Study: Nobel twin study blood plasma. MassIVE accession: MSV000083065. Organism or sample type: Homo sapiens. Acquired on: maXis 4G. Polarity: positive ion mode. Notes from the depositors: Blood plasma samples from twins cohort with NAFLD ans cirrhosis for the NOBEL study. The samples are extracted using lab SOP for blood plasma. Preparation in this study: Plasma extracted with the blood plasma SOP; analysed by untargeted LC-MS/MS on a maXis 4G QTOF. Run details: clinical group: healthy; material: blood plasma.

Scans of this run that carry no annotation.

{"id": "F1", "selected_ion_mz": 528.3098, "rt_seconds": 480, "mzs": [91.054, 93.070, 104.107, 105.069, 107.086, 109.104, 115.051, 119.086, 121.102, 127.004, 136.930, 155.010, 163.108, 171.118, 173.023, 184.072, 185.076, 186.077, 187.150, 191.144, 192.957, 198.053, 199.150, 216.063, 295.241, 313.255, 356.295, 387.289, 388.293, 389.299, 497.339, 510.300, 511.296, 523.212, 525.360, 528.313], "intensities": [484, 578, 412, 699, 298, 400, 298, 412, 438, 257, 298, 381, 264, 268, 404, 3147, 1001, 1084, 276, 321, 400, 246, 264, 484, 378, 351, 699, 8066, 1798, 582, 385, 3684, 763, 484, 756, 10000]}

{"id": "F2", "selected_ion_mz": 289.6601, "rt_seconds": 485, "mzs": [83.086, 86.094, 104.108, 112.990, 121.099, 124.988, 125.004, 135.118, 148.038, 158.041, 166.065, 167.054, 181.027, 184.075, 193.050, 196.927, 231.928, 235.098, 237.992, 240.100, 241.102, 254.024, 255.015, 256.007, 257.010, 259.006, 266.127, 268.211, 270.968, 274.008, 275.998, 281.137], "intensities": [1830, 1830, 7632, 1324, 3027, 1356, 1924, 2019, 1294, 1294, 2019, 1388, 2744, 10000, 2083, 1641, 1514, 1514, 2272, 4604, 1924, 2588, 1735, 3755, 1545, 1862, 1356, 1451, 1609, 1324, 1324, 1483]}

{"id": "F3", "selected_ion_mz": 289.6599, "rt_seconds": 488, "mzs": [81.069, 83.087, 86.098, 97.102, 104.109, 125.002, 131.005, 136.934, 143.002, 162.946, 178.919, 180.963, 184.074, 191.001, 196.936, 203.020, 203.915, 206.924, 208.927, 210.976, 213.919, 226.938, 231.932, 237.994, 240.098, 252.953, 256.004, 256.951, 270.966, 272.996], "intensities": [1881, 1595, 2595, 1881, 6191, 1691, 1143, 1357, 2405, 2786, 1119, 1500, 6309, 1262, 1500, 1238, 1571, 1238, 1166, 1285, 1214, 1809, 1761, 1643, 10000, 2119, 4263, 1357, 1453, 1666]}

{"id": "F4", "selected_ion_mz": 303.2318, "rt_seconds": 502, "mzs": [81.071, 83.055, 91.055, 93.076, 101.098, 104.107, 105.071, 116.058, 121.017, 121.101, 133.106, 143.088, 145.102, 147.112, 153.088, 155.047, 159.078, 164.118, 169.103, 175.145, 184.072, 187.109, 192.962, 197.016, 197.131, 201.127, 205.156, 215.144, 233.159, 239.178, 240.104, 257.189, 267.123, 267.211, 301.224, 303.234], "intensities": [658, 613, 1898, 1106, 807, 1733, 1644, 613, 613, 718, 1196, 912, 1436, 972, 1884, 703, 658, 658, 688, 1779, 986, 732, 777, 688, 882, 762, 658, 703, 822, 1166, 703, 1376, 643, 1106, 807, 10000]}

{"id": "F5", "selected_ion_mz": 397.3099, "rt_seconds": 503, "mzs": [83.085, 85.028, 97.066, 109.067, 110.106, 121.099, 123.085, 134.104, 136.930, 141.091, 155.010, 158.095, 159.118, 163.016, 165.074, 175.149, 176.984, 183.123, 191.139, 215.178, 229.197, 256.219, 257.225, 263.106, 281.225, 283.142, 294.162, 299.233, 335.158, 340.141, 341.276, 351.312, 377.259, 389.765, 395.241, 397.313], "intensities": [1033, 7471, 924, 1060, 1033, 1033, 2418, 1740, 1087, 1685, 1114, 924, 1848, 1141, 1114, 2092, 1631, 1223, 1033, 924, 1875, 1385, 1005, 951, 1332, 978, 1875, 1060, 1114, 1603, 1168, 1168, 1168, 1087, 1277, 10000]}

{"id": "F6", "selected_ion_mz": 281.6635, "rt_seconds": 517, "mzs": [93.072, 112.990, 118.924, 123.118, 124.997, 130.024, 131.089, 149.009, 151.019, 156.939, 162.948, 166.060, 167.044, 180.957, 181.023, 183.081, 184.074, 195.175, 199.974, 205.118, 216.977, 218.982, 224.130, 228.973, 240.100, 241.107, 246.156, 247.248, 258.041, 270.177], "intensities": [911, 743, 792, 792, 3381, 887, 767, 1175, 767, 887, 1031, 767, 767, 1655, 1678, 935, 9087, 839, 935, 1031, 935, 839, 815, 767, 10000, 959, 1007, 1055, 1895, 839]}

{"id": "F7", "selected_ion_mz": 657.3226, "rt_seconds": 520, "mzs": [102.067, 136.930, 163.114, 167.067, 183.065, 184.076, 199.127, 205.114, 211.094, 247.083, 277.973, 280.149, 299.161, 315.098, 329.173, 347.134, 373.196, 374.198, 389.190, 391.315, 398.197, 446.225, 456.785, 469.321, 477.162, 482.321, 495.262, 504.295, 535.183, 584.258, 623.377, 626.307, 640.274, 655.412, 655.560, 657.326], "intensities": [383, 374, 393, 354, 479, 920, 383, 402, 613, 508, 345, 364, 431, 431, 1447, 354, 450, 383, 575, 354, 412, 1332, 383, 374, 345, 776, 489, 354, 412, 374, 345, 364, 555, 374, 383, 10000]}

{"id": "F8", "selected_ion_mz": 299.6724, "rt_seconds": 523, "mzs": [81.068, 95.085, 104.105, 108.083, 109.103, 112.989, 118.922, 136.933, 143.088, 154.940, 158.043, 167.044, 169.086, 178.055, 180.958, 181.105, 184.074, 185.045, 200.099, 210.972, 213.944, 214.965, 216.986, 219.206, 228.974, 240.099, 241.144, 256.944, 261.121, 280.232, 282.168, 290.860, 291.171, 296.055, 296.769, 299.676], "intensities": [851, 1016, 2966, 934, 1071, 742, 3159, 1016, 742, 1346, 1016, 1044, 989, 1208, 989, 1016, 7471, 934, 769, 687, 1346, 742, 1373, 961, 824, 1676, 1099, 934, 906, 1154, 879, 742, 2913, 1511, 1208, 10000]}

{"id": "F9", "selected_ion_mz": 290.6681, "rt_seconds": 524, "mzs": [83.085, 86.096, 98.105, 104.106, 112.990, 131.003, 136.932, 149.030, 154.939, 162.950, 167.045, 180.960, 184.072, 192.958, 198.952, 198.968, 210.971, 216.983, 222.017, 225.988, 228.976, 240.110, 240.958, 242.997, 245.092, 258.006, 258.033, 270.970, 273.991, 274.016, 282.168, 285.292, 287.005], "intensities": [3510, 6315, 3070, 6755, 6580, 10000, 7720, 3421, 5878, 5262, 3860, 8951, 7458, 7808, 4210, 4650, 7545, 6227, 5087, 2983, 3246, 2983, 4563, 3157, 3246, 6406, 2720, 2895, 4210, 3948, 4650, 3421, 3246]}

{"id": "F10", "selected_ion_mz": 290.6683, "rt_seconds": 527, "mzs": [81.071, 93.071, 95.017, 104.108, 107.089, 119.087, 126.051, 130.026, 149.096, 149.125, 162.947, 178.049, 178.918, 180.913, 185.082, 192.963, 240.098, 249.108, 254.992, 258.013, 267.274, 273.010, 282.166], "intensities": [9653, 4138, 5977, 9883, 5171, 4253, 3679, 4597, 6323, 3794, 3794, 5630, 3447, 4368, 3679, 3794, 10000, 4482, 5630, 5171, 3562, 8389, 8159]}

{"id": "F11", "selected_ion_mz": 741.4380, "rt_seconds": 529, "mzs": [83.085, 86.096, 125.000, 125.056, 146.983, 180.960, 184.075, 185.076, 203.049, 230.074, 233.192, 240.013, 243.110, 249.135, 259.114, 287.113, 337.156, 357.232, 365.238, 379.319, 419.187, 481.343, 524.366, 562.959, 581.831, 601.526, 602.527, 710.861, 723.840, 737.508, 737.652, 737.846, 738.454, 738.494, 739.513, 741.439], "intensities": [248, 366, 584, 242, 271, 248, 7896, 496, 271, 242, 236, 266, 266, 348, 266, 266, 242, 248, 236, 236, 319, 242, 277, 324, 248, 844, 437, 271, 384, 1139, 301, 248, 319, 578, 431, 10000]}

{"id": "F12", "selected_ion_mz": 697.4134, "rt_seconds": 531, "mzs": [86.097, 113.059, 125.001, 135.085, 146.983, 176.964, 177.160, 184.073, 185.079, 232.134, 245.154, 264.267, 267.119, 282.991, 288.110, 336.248, 346.265, 365.214, 377.165, 419.186, 426.731, 441.345, 475.289, 478.342, 536.332, 574.310, 611.467, 626.321, 637.361, 651.403, 693.450, 694.462, 694.509, 694.958, 695.480, 697.414], "intensities": [988, 442, 652, 215, 199, 210, 193, 7515, 260, 265, 248, 260, 210, 188, 210, 232, 398, 193, 254, 282, 298, 243, 237, 199, 271, 221, 221, 210, 298, 712, 359, 712, 204, 237, 204, 10000]}

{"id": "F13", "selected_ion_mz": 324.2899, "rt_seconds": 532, "mzs": [95.085, 118.918, 118.986, 123.118, 129.054, 147.114, 149.136, 165.163, 166.064, 167.045, 180.953, 185.004, 189.169, 201.014, 207.186, 210.006, 213.181, 219.120, 219.209, 221.002, 240.099, 243.177, 245.227, 247.242, 262.845, 267.210, 287.256, 292.083, 292.766, 293.209, 298.963, 299.682, 306.266, 308.677, 321.009, 324.293], "intensities": [815, 1088, 1329, 1993, 997, 846, 1602, 1057, 1934, 1118, 1481, 1268, 997, 1481, 1661, 1088, 1027, 906, 1118, 936, 1057, 936, 2114, 936, 1178, 967, 1329, 936, 1148, 2629, 1692, 1057, 1148, 1208, 1208, 10000]}

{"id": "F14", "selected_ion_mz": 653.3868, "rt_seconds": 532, "mzs": [80.947, 86.100, 101.059, 104.109, 109.906, 132.105, 133.086, 165.091, 184.074, 201.045, 206.923, 213.107, 227.089, 236.246, 288.120, 297.136, 305.072, 323.229, 335.121, 443.312, 450.225, 461.378, 462.369, 488.226, 488.347, 524.385, 548.313, 591.303, 605.414, 638.872, 650.435, 650.477, 650.985, 651.323, 651.440, 653.390], "intensities": [176, 227, 162, 570, 176, 162, 176, 162, 408, 195, 176, 167, 334, 222, 181, 167, 172, 209, 176, 172, 176, 167, 172, 181, 176, 181, 237, 181, 246, 195, 329, 227, 195, 204, 306, 10000]}

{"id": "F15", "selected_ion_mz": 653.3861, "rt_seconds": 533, "mzs": [86.095, 142.086, 165.093, 184.074, 214.082, 221.077, 222.121, 231.102, 235.199, 270.160, 281.247, 287.145, 295.228, 301.114, 320.102, 327.239, 418.338, 420.248, 424.306, 433.268, 459.786, 471.278, 475.132, 503.233, 529.021, 530.854, 571.291, 615.305, 619.299, 620.279, 625.398, 635.180, 650.044, 650.449, 651.443, 653.392], "intensities": [266, 259, 1110, 1592, 311, 303, 244, 296, 252, 318, 259, 303, 274, 355, 244, 400, 252, 244, 289, 326, 311, 318, 266, 341, 289, 481, 333, 274, 289, 333, 281, 259, 281, 911, 607, 10000]}

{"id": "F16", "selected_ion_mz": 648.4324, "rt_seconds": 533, "mzs": [89.061, 104.105, 121.065, 125.003, 133.088, 147.079, 151.105, 165.078, 165.092, 177.114, 184.074, 205.103, 212.196, 227.087, 240.103, 249.136, 261.225, 263.116, 277.217, 280.194, 295.125, 319.665, 337.227, 341.142, 351.231, 378.191, 384.741, 387.220, 435.751, 539.840, 562.300, 603.397, 645.279, 645.440, 646.416, 648.432], "intensities": [253, 394, 283, 551, 551, 260, 260, 439, 714, 469, 10000, 528, 305, 283, 283, 275, 253, 409, 677, 260, 327, 432, 268, 253, 290, 260, 275, 283, 320, 320, 298, 796, 528, 357, 5767, 4092]}

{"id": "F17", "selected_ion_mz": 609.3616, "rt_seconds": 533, "mzs": [88.039, 124.997, 127.000, 147.083, 155.029, 162.133, 179.107, 183.069, 184.075, 199.060, 202.044, 223.145, 243.130, 251.115, 253.115, 271.085, 327.174, 335.186, 339.137, 339.211, 371.267, 384.767, 433.239, 447.172, 461.318, 491.303, 497.239, 506.302, 514.713, 528.757, 563.353, 571.304, 581.354, 606.404, 607.712, 609.361], "intensities": [210, 300, 163, 189, 253, 176, 159, 159, 1111, 154, 159, 172, 172, 176, 176, 189, 193, 163, 167, 150, 172, 150, 266, 180, 214, 159, 176, 150, 159, 214, 244, 163, 163, 716, 176, 10000]}

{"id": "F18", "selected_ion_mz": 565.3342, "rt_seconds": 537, "mzs": [93.069, 104.110, 119.081, 127.033, 140.064, 151.062, 161.132, 168.880, 169.082, 177.053, 177.089, 184.073, 189.168, 230.145, 240.036, 244.146, 253.146, 281.104, 299.105, 315.063, 322.239, 335.263, 341.177, 349.266, 367.253, 378.197, 378.247, 396.768, 527.318, 533.304, 562.315, 562.389, 562.455, 563.358, 563.416, 565.333], "intensities": [353, 267, 290, 298, 267, 314, 432, 345, 267, 283, 275, 1279, 502, 345, 573, 290, 314, 283, 306, 314, 306, 275, 298, 267, 275, 510, 290, 330, 494, 526, 549, 290, 549, 526, 408, 10000]}

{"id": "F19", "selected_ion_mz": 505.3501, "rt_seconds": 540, "mzs": [86.098, 104.107, 123.115, 125.000, 129.100, 145.062, 156.082, 166.063, 175.078, 181.025, 182.026, 184.074, 185.076, 189.132, 201.080, 206.025, 240.115, 269.166, 278.199, 279.170, 317.172, 362.270, 377.268, 390.292, 411.339, 423.251, 424.311, 425.205, 461.354, 463.362, 469.352, 471.348, 488.337, 489.371, 503.335, 505.349], "intensities": [1567, 10000, 439, 4397, 326, 303, 341, 485, 356, 779, 348, 8540, 424, 371, 310, 310, 621, 348, 378, 348, 492, 401, 537, 356, 318, 363, 378, 439, 378, 522, 333, 424, 469, 424, 2233, 5903]}

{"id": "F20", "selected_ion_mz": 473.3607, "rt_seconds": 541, "mzs": [95.087, 96.090, 97.064, 109.103, 110.105, 119.084, 131.086, 140.069, 145.099, 147.079, 150.137, 151.071, 161.134, 169.193, 184.070, 187.146, 193.122, 213.166, 227.183, 229.192, 229.769, 231.212, 239.129, 261.182, 271.119, 294.246, 315.178, 323.236, 345.209, 377.271, 391.316, 437.335, 455.352, 456.348, 471.308, 473.356], "intensities": [1121, 639, 1287, 435, 444, 843, 593, 444, 491, 482, 472, 482, 1111, 491, 648, 759, 537, 435, 639, 435, 482, 759, 657, 454, 454, 435, 472, 583, 482, 713, 472, 954, 1176, 741, 1185, 10000]}

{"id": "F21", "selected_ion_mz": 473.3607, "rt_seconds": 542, "mzs": [95.085, 96.090, 97.063, 119.084, 121.101, 123.039, 159.079, 176.149, 181.027, 184.078, 185.132, 206.158, 209.142, 217.202, 219.173, 221.156, 231.174, 305.238, 313.253, 315.181, 325.067, 331.259, 335.285, 343.265, 359.292, 365.267, 369.889, 371.774, 375.250, 419.329, 427.364, 437.335, 455.334, 471.281, 471.315, 473.355], "intensities": [1293, 434, 524, 1202, 407, 416, 561, 543, 416, 533, 497, 506, 425, 642, 416, 461, 443, 443, 416, 742, 443, 597, 759, 461, 479, 543, 687, 488, 841, 497, 533, 588, 669, 506, 551, 10000]}

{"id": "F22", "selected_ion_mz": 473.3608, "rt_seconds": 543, "mzs": [86.095, 93.042, 95.087, 109.101, 117.071, 126.005, 131.087, 139.072, 139.112, 160.107, 161.132, 184.067, 201.163, 203.108, 233.075, 249.195, 255.180, 291.153, 300.243, 352.231, 359.294, 363.255, 365.235, 366.273, 371.688, 398.770, 399.240, 399.274, 416.765, 429.368, 437.323, 439.335, 455.359, 463.072, 471.306, 471.351], "intensities": [6705, 5164, 5055, 8904, 4397, 5055, 6924, 4836, 3736, 5825, 4616, 5603, 7582, 6044, 4284, 9890, 4945, 4507, 4507, 4175, 6154, 5825, 4065, 4284, 6267, 5274, 4175, 5716, 4507, 3956, 4065, 4836, 7253, 4397, 10000, 4065]}

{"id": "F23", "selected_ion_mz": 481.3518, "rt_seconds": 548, "mzs": [81.072, 97.063, 135.117, 147.119, 153.129, 154.133, 159.119, 163.152, 183.101, 184.074, 197.138, 203.148, 211.138, 260.242, 261.183, 281.234, 289.219, 309.245, 317.243, 327.234, 337.233, 345.243, 347.254, 361.305, 363.255, 401.343, 427.318, 429.339, 445.334, 446.340, 447.344, 463.336, 464.339, 465.350, 478.329, 479.336], "intensities": [3174, 3606, 2981, 3511, 5098, 3125, 3413, 3799, 2932, 6299, 3557, 3894, 7500, 4182, 4038, 3076, 4182, 3701, 3750, 3894, 3364, 7065, 3413, 3030, 5815, 3799, 3943, 8799, 4807, 3943, 3174, 10000, 4761, 3943, 6348, 4087]}

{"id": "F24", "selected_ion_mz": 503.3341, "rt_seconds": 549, "mzs": [93.958, 117.071, 125.001, 131.086, 161.003, 162.139, 163.145, 183.084, 184.075, 185.097, 187.145, 215.061, 227.131, 233.185, 235.125, 248.165, 264.271, 268.214, 282.146, 293.251, 298.182, 335.123, 335.215, 343.323, 346.250, 349.277, 353.246, 378.227, 383.240, 465.370, 489.370, 490.796, 501.285, 501.353, 501.393, 503.337], "intensities": [363, 593, 575, 372, 354, 363, 805, 336, 867, 593, 443, 602, 460, 345, 398, 663, 832, 336, 407, 345, 345, 372, 407, 345, 336, 549, 398, 389, 416, 637, 372, 345, 566, 381, 1151, 10000]}

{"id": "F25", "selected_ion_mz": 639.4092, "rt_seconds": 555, "mzs": [87.102, 93.071, 119.086, 123.079, 131.050, 140.068, 152.007, 154.990, 157.101, 173.095, 184.068, 185.059, 187.118, 229.029, 240.182, 251.129, 303.230, 308.684, 333.243, 336.076, 337.114, 353.710, 359.078, 365.230, 385.189, 387.343, 397.179, 402.191, 410.766, 420.135, 423.230, 445.340, 463.246, 597.177, 602.206, 639.411], "intensities": [367, 290, 336, 275, 298, 275, 413, 352, 657, 283, 924, 336, 298, 313, 328, 336, 336, 313, 405, 275, 328, 580, 313, 458, 290, 298, 298, 283, 367, 313, 283, 504, 344, 275, 283, 10000]}

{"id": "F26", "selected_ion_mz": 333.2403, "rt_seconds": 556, "mzs": [99.120, 109.104, 111.118, 127.062, 133.085, 136.986, 137.009, 145.092, 148.977, 151.098, 155.107, 184.070, 186.103, 188.010, 201.126, 211.176, 213.120, 223.167, 229.094, 272.859, 275.268, 281.140, 313.136, 314.033, 314.129, 317.219, 331.146, 331.210, 333.243], "intensities": [403, 248, 516, 413, 330, 299, 506, 248, 371, 1548, 268, 279, 330, 175, 268, 320, 196, 227, 175, 186, 289, 227, 145, 464, 186, 248, 433, 433, 10000]}

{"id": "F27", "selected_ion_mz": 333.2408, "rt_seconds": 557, "mzs": [89.059, 95.007, 100.072, 105.073, 111.080, 127.147, 152.098, 156.140, 161.093, 167.995, 176.978, 179.067, 183.168, 184.076, 184.214, 190.983, 193.191, 207.035, 224.137, 229.046, 240.097, 245.062, 251.814, 256.143, 256.174, 272.994, 275.129, 277.169, 294.276, 304.680, 305.167, 310.883, 313.217, 313.290, 331.190, 333.241], "intensities": [1020, 359, 392, 370, 348, 415, 325, 314, 403, 460, 325, 224, 303, 325, 291, 336, 269, 381, 291, 381, 504, 359, 403, 303, 359, 280, 370, 247, 258, 448, 370, 482, 471, 493, 538, 10000]}

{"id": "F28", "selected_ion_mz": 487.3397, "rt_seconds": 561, "mzs": [107.087, 111.083, 111.119, 137.130, 149.054, 168.127, 169.125, 173.130, 175.146, 179.086, 183.127, 194.133, 199.174, 241.177, 259.172, 262.150, 277.221, 279.236, 280.238, 291.229, 305.249, 375.266, 377.265, 379.291, 389.344, 425.356, 431.353, 449.359, 450.375, 453.340, 467.378, 468.381, 473.362, 478.336, 485.324, 487.345], "intensities": [660, 450, 450, 762, 633, 431, 450, 651, 413, 551, 477, 468, 450, 440, 615, 422, 807, 532, 1092, 578, 605, 440, 569, 762, 413, 541, 1339, 1174, 615, 440, 1578, 660, 1670, 486, 6157, 10000]}

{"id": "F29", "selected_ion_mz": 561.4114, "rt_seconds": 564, "mzs": [104.109, 107.088, 121.028, 121.096, 147.103, 169.016, 179.014, 185.075, 201.161, 211.055, 214.038, 233.188, 256.166, 263.096, 263.116, 270.149, 279.122, 287.201, 291.090, 333.238, 339.156, 354.215, 393.314, 418.136, 440.228, 443.225, 448.229, 501.268, 540.513, 541.384, 543.393, 544.404, 553.418, 558.394, 559.392, 561.412], "intensities": [1571, 608, 494, 532, 507, 520, 520, 646, 608, 520, 469, 545, 494, 710, 608, 545, 520, 482, 558, 469, 634, 710, 520, 482, 469, 545, 608, 634, 494, 608, 1001, 545, 558, 1014, 4055, 10000]}

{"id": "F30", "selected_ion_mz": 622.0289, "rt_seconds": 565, "mzs": [182.969, 184.075, 185.014, 210.918, 212.917, 226.914, 228.912, 241.942, 245.935, 247.925, 254.925, 269.936, 270.918, 274.930, 287.948, 288.931, 289.939, 291.930, 331.949, 338.158, 351.961, 353.947, 373.970, 377.266, 393.968, 413.978, 415.973, 455.987, 475.999, 477.987, 540.010, 558.012, 587.434, 619.434, 620.424, 622.030], "intensities": [201, 324, 174, 195, 211, 193, 177, 246, 230, 311, 195, 426, 201, 174, 214, 195, 495, 158, 185, 177, 252, 171, 228, 155, 391, 278, 372, 161, 217, 477, 1015, 185, 222, 281, 228, 10000]}
